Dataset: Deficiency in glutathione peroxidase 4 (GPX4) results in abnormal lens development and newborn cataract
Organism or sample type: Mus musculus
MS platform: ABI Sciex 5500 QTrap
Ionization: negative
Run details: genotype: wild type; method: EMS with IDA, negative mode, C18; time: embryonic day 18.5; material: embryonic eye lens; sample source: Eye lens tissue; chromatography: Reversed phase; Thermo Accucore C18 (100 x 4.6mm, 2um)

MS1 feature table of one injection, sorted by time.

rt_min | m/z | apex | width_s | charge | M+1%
13.13 | 718.6 | 4.0e7 | 12 | 1 | 63
13.13 | 727.6 | 9.0e6 | 5 | - | -
13.20 | 746.6 | 1.9e7 | 14 | - | -
13.25 | 770.6 | 2.4e7 | 7 | - | -
13.28 | 205.2 | 7.0e6 | 7 | - | -
13.29 | 229.1 | 6.0e6 | 4 | - | -
13.31 | 746.5 | 1.4e7 | 7 | - | -
13.40 | 719.6 | 2.2e7 | 6 | - | -
13.66 | 719.6 | 2.0e7 | 6 | - | -
13.70 | 745.6 | 2.0e7 | 5 | - | -
13.78 | 718.6 | 1.5e7 | 7 | - | -
13.86 | 745.5 | 1.5e7 | 6 | - | -
13.93 | 772.6 | 1.2e7 | 7 | - | -
13.95 | 718.5 | 2.4e7 | 4 | - | -
13.99 | 746.6 | 2.2e7 | 6 | - | -
13.99 | 745.4 | 1.9e7 | 6 | - | -
14.10 | 772.6 | 2.8e7 | 4 | 1 | 51
14.19 | 730.7 | 8.0e6 | 5 | - | -
14.34 | 797.8 | 1.6e7 | 5 | - | -
14.41 | 239.1 | 2.0e7 | 8 | - | -
14.41 | 798.7 | 6.5e6 | 9 | - | -
14.43 | 746.7 | 1.7e7 | 7 | - | -
14.46 | 718.6 | 1.4e7 | 7 | - | -
14.61 | 718.6 | 6.0e6 | 4 | - | -
14.63 | 772.6 | 1.8e7 | 6 | 1 | 32
14.68 | 325.1 | 1.2e7 | 4 | - | -
14.84 | 772.6 | 2.8e7 | 6 | - | -
14.88 | 233.1 | 1.2e7 | 10 | - | -
14.99 | 746.6 | 8.5e6 | 3 | - | -
15.07 | 797.6 | 2.0e7 | 5 | - | -
15.12 | 772.5 | 2.2e7 | 6 | - | -
15.32 | 797.7 | 1.0e7 | 7 | - | -
15.37 | 239.2 | 7.5e6 | 7 | - | -
15.48 | 773.8 | 7.5e6 | 5 | - | -
16.16 | 233.1 | 1.6e7 | 6 | - | -
16.17 | 239.2 | 2.3e7 | 5 | - | -
16.49 | 221.2 | 1.4e7 | 8 | - | -
16.59 | 239.2 | 5.0e6 | 5 | - | -
17.19 | 219.1 | 2.3e7 | 2 | - | -
17.20 | 239.1 | 4.0e6 | 7 | - | -
